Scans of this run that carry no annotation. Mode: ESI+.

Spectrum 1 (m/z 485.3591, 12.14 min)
strong (>30%): 485.360
medium (5-30%): 95.085 153.016 189.115 192.991 314.284 317.366 330.235 411.148 483.379
weak (<5%): 109.102 134.101 140.014 150.981 165.022 181.166 185.067 193.025 201.021 207.180 211.055 212.240 238.805 241.151 278.224 283.270 297.341 305.096 313.280 335.235 341.968 351.248 379.424 394.075 443.305 443.673

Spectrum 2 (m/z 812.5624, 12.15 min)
strong (>30%): 552.535 553.539
medium (5-30%): 184.075 299.260 308.301 326.306 340.322 449.474 554.535 809.588
weak (<5%): 97.102 123.120 127.027 165.091 185.086 197.016 199.036 236.238 268.263 374.288 389.978 400.024 410.286 431.252 487.315 488.272 501.614 501.676 520.731 534.523 546.781 550.999 552.233 552.633 554.625 568.044

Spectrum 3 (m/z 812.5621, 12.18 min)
strong (>30%): 552.533 553.540
medium (5-30%): 184.073 264.266 308.291 326.305 550.517 552.595
weak (<5%): 137.084 149.029 184.888 217.189 253.194 271.099 315.103 327.300 330.130 333.283 335.333 337.206 370.276 418.057 434.105 436.119 464.280 489.463 492.343 495.139 506.259 534.248 551.507 563.090 670.622 708.255 809.523 810.604

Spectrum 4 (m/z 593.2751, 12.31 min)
strong (>30%): 593.274
medium (5-30%): 95.090 103.029 129.974 141.112 148.062 150.955 184.070 197.070 200.891 231.178 236.027 236.235 245.243 251.285 254.247 264.265 265.144 267.960 276.027 276.943 283.290 298.312 315.157 345.244 387.227 423.448 459.816 505.224 506.237 533.250 534.257 550.040 552.238 564.237 566.240

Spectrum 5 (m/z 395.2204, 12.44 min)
strong (>30%): 142.999 156.978 158.996 170.995 172.990 173.011 174.991 184.985 185.011 187.008 189.007 213.043 313.166
medium (5-30%): 98.962 98.975 115.966 116.972 118.969 130.999 139.003 140.000 145.016 157.014 160.992 167.033 169.028 171.030 176.988 181.051 185.046 190.999 191.022 198.999 199.027 331.177 333.171

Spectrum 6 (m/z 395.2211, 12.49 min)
strong (>30%): 116.973 131.001 152.993 158.994 167.034 170.995 172.989 173.011 174.991 177.006 184.983 185.010 187.004 189.006 198.999 199.027 313.166 331.178
medium (5-30%): 98.963 126.969 132.100 140.993 143.001 147.008 155.038 156.979 176.982 179.035 181.025 181.054 186.985 191.003 195.069 209.083 213.044 349.189

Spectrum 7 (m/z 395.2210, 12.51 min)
strong (>30%): 131.003 142.999 145.017 158.995 170.995 173.009 174.991 184.986 185.010 189.004 191.002 199.000 313.168 331.179 351.183
medium (5-30%): 118.973 132.097 140.006 153.020 155.008 155.038 156.980 157.018 160.988 167.037 169.029 176.985 179.000 186.977 187.005 195.068 199.025 209.081 213.043 315.160 349.187

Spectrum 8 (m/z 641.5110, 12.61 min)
strong (>30%): 641.509
medium (5-30%): 105.072 127.033 174.217 184.075 193.157 214.048 230.943 241.204 250.139 259.086 321.241 327.233 328.230 332.251 335.180 336.284 340.309 341.281 343.225 344.229 351.255 358.306 362.973 365.142 374.235 380.854 393.310 399.074 441.908 495.188 532.128 594.400 595.268 622.686 639.414

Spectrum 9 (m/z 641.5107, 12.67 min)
strong (>30%): 641.509
medium (5-30%): 147.120 155.011 168.142 185.012 189.000 195.135 225.266 226.253 231.187 237.115 245.227 256.224 259.147 273.145 285.096 313.215 332.014 339.194 342.160 342.196 349.192 356.113 358.250 366.305 367.874 373.193 381.179 393.002 393.140 398.364 400.302 435.131 499.239 536.410 639.414

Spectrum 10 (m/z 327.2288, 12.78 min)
strong (>30%): 327.228
medium (5-30%): 85.061 107.088 108.091 115.966 134.993 135.119 141.020 149.133 150.132 164.150 174.106 187.073 188.106 192.864 194.866 194.999 202.868 210.881 217.888 218.888 220.866 222.868 233.901 234.906 235.895 238.898 242.870 243.882 248.898 249.187 256.883 261.900 283.052 284.292 325.220

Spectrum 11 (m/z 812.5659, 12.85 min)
strong (>30%): 184.073 552.534 553.535
medium (5-30%): 108.936 110.028 145.102 185.073 228.085 244.232 255.296 266.283 284.290 301.273 308.318 323.271 326.302 327.283 348.710 425.261 464.279 480.281 481.272 485.364 533.192 533.729 534.267 534.515 534.588 535.329 537.280 541.926 550.529 554.550 634.640 646.293 810.597

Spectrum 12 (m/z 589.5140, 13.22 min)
strong (>30%): 589.513
medium (5-30%): 107.085 107.118 143.147 144.063 161.125 227.176 240.947 245.237 264.267 265.270 299.138 300.146 301.106 305.245 351.238 510.467 544.431 587.547
weak (<5%): 109.102 125.105 138.054 143.026 186.112 199.080 229.136 229.200 231.202 262.279 288.130 310.323 318.879 367.287 418.256 572.549 587.426

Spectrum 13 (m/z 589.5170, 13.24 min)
strong (>30%): 305.241 587.548 589.515
medium (5-30%): 95.090 117.046 117.089 119.096 148.081 155.107 161.136 184.083 227.125 230.218 250.035 251.218 264.269 265.261 281.159 288.152 293.211 299.141 300.143 301.145 306.241 307.259 312.817 316.134 334.234 346.308 352.257 353.253 424.794 464.134 464.267 514.075 587.329

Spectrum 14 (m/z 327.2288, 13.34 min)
strong (>30%): 327.228
medium (5-30%): 93.069 115.970 117.964 124.087 148.084 149.070 157.096 169.075 172.823 184.983 192.864 194.882 199.985 208.145 210.884 215.888 232.865 233.899 243.885 247.299 247.877 251.174 255.134 256.262 257.260 261.897 269.024 271.852 283.163 283.203 286.276 298.068 307.232 312.343 325.214

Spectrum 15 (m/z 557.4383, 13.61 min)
strong (>30%): 557.439
medium (5-30%): 121.094 283.116 474.344 526.489 552.173
weak (<5%): 102.129 107.085 149.033 161.060 203.180 209.130 214.045 215.893 222.230 255.102 260.101 264.276 265.130 271.289 284.814 338.109 339.184 342.060 352.170 359.165 370.414 385.020 391.141 397.238 416.316 432.370 494.255 519.149 530.163 534.230

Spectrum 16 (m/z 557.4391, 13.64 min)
strong (>30%): 557.438
medium (5-30%): 117.068 127.148 153.128 158.065 163.148 173.135 224.065 277.250 426.303 449.289 526.298 555.383
weak (<5%): 105.071 149.138 169.197 204.033 233.217 246.153 252.259 256.810 269.106 298.140 311.294 347.197 391.349 420.369 423.836 438.222 439.304 471.297 490.506 495.109 498.711 534.193 541.570

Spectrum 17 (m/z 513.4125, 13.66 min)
strong (>30%): 513.413
weak (<5%): 101.067 102.135 109.102 115.055 147.111 160.967 189.000 199.120 209.130 239.737 240.880 247.018 256.259 258.981 267.163 311.297 318.784 336.171 336.794 339.144 340.210 341.204 357.341 369.168 372.794 429.334 433.185 437.491 467.365 468.445 473.466 493.469 510.463 510.499 511.363

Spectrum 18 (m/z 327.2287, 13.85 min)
strong (>30%): 327.231
medium (5-30%): 119.092 126.959 144.139 145.102 149.029 156.982 159.078 165.109 179.226 183.876 191.044 200.148 205.196 212.884 215.892 217.889 218.888 220.872 222.868 223.084 223.870 228.897 230.869 235.890 236.883 237.936 238.881 251.140 262.888 267.059 281.180 285.335 312.333 312.361 325.214

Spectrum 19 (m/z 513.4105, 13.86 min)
strong (>30%): 513.414
medium (5-30%): 107.050 109.102 115.053 153.057 161.116 170.023 172.093 201.858 202.990 223.093 235.090 263.811 267.205 307.096 312.301 327.200 327.237 341.223 359.282 378.279 412.011 414.282 424.237 429.375 436.534 446.714 452.737 454.185 473.392 492.780 494.471 505.655 510.310 510.523 511.559

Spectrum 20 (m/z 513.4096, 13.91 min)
strong (>30%): 513.412
medium (5-30%): 113.000 143.105 149.130 165.088 170.919 177.130 190.890 218.209 231.084 233.171 258.277 274.276 283.266 284.828 306.159 320.020 324.108 343.160 346.164 394.410 402.269 407.420 435.239 436.490 437.477 439.383 443.463 449.276 452.420 459.287 467.252 479.984 497.477 503.757 511.384

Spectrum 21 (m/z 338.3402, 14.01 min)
strong (>30%): 338.340
medium (5-30%): 52.909 92.119 93.058 98.059 104.012 109.104 111.082 121.100 135.123 139.107 140.112 141.166 142.077 142.131 154.123 156.146 159.118 165.160 185.045 189.128 200.165 203.185 233.074 247.214 254.274 261.764 269.119 277.260 291.146 291.224 298.316 321.191 324.355 336.123 336.310

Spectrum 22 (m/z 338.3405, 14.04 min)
strong (>30%): 338.337
medium (5-30%): 95.092 109.071 109.117 111.082 114.091 131.002 135.081 137.823 139.112 141.994 144.067 149.135 152.116 159.119 163.158 177.165 178.172 183.065 189.000 193.099 193.165 207.115 216.144 222.028 236.054 256.265 257.205 293.177 293.920 296.324 299.315 313.081 320.130 335.307 336.328

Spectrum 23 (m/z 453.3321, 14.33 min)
strong (>30%): 187.035
medium (5-30%): 107.079 140.070 145.100 158.963 167.987 187.077 188.041 189.016 200.050 233.153 234.043 247.096 323.221 324.237 335.169 365.218 384.151 429.325 450.368 450.465 451.227 451.491
weak (<5%): 161.128 189.038 265.256 285.130 353.772 389.287 437.245 451.276

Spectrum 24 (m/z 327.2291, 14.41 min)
strong (>30%): 327.228
medium (5-30%): 105.071 115.966 118.969 125.163 144.999 153.020 186.223 192.876 194.871 203.886 203.994 214.255 215.887 219.115 220.873 222.856 222.865 228.896 229.164 230.882 233.849 233.905 235.896 237.897 238.884 239.878 243.910 247.918 256.888 259.176 261.897 266.173 267.219 325.211 325.272

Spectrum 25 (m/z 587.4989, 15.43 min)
strong (>30%): 587.498
medium (5-30%): 158.124 305.237 314.817 349.229 377.282 541.416 554.121 554.463 576.136 582.110 585.429 585.530 585.761
weak (<5%): 183.132 398.490

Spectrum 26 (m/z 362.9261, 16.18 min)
strong (>30%): 158.965 226.951
medium (5-30%): 90.979 154.907 158.100 176.105 179.967 184.885 187.152 189.128 191.148 192.156 199.148 205.151 217.159 223.019 223.120 231.133 244.015 252.152 258.156 264.117 268.067 268.278 276.261 278.138 294.936 302.148 317.277 319.220 325.218 345.330 360.323 361.103 361.136 361.179

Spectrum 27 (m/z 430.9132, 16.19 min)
strong (>30%): 158.964 226.951
medium (5-30%): 87.979 90.977 153.089 159.967 160.967 166.991 201.133 221.129 227.955 228.956 240.010 268.060 308.163 309.079 416.250 429.300
weak (<5%): 123.114 129.913 136.023 138.059 158.996 160.007 161.057 165.086 167.064 184.891 204.022 231.109 233.129 257.084 270.069 294.950 429.235 429.366

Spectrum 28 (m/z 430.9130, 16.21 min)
strong (>30%): 158.965 226.952
medium (5-30%): 90.977 109.106 135.088 159.966 160.974 165.050 165.081 184.891 184.928 189.115 194.239 198.075 201.136 216.919 228.952 283.036 290.363 294.934 309.112 346.279 375.200
weak (<5%): 81.890 108.077 227.035 227.960 245.137 247.168 268.099 313.282 320.159 320.849 329.285 330.296 428.362

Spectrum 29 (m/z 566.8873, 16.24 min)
strong (>30%): 158.964 226.949
medium (5-30%): 90.977 136.016 149.915 173.051 184.896 203.908 226.999 227.952 294.939 295.886 370.211 398.276 428.748
weak (<5%): 133.104 165.924 168.869 205.053 227.023 247.005 247.949 282.317 296.248 344.147 369.847 379.939 430.771 451.794 462.769 464.104 505.851 526.046 548.542 565.138 565.280

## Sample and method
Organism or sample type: Homo sapiens
Instrument: maXis
Study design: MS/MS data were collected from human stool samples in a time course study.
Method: maXis instrument, MS/MS
Material: stool
Project: Human Stool Study from Human Stool
MassIVE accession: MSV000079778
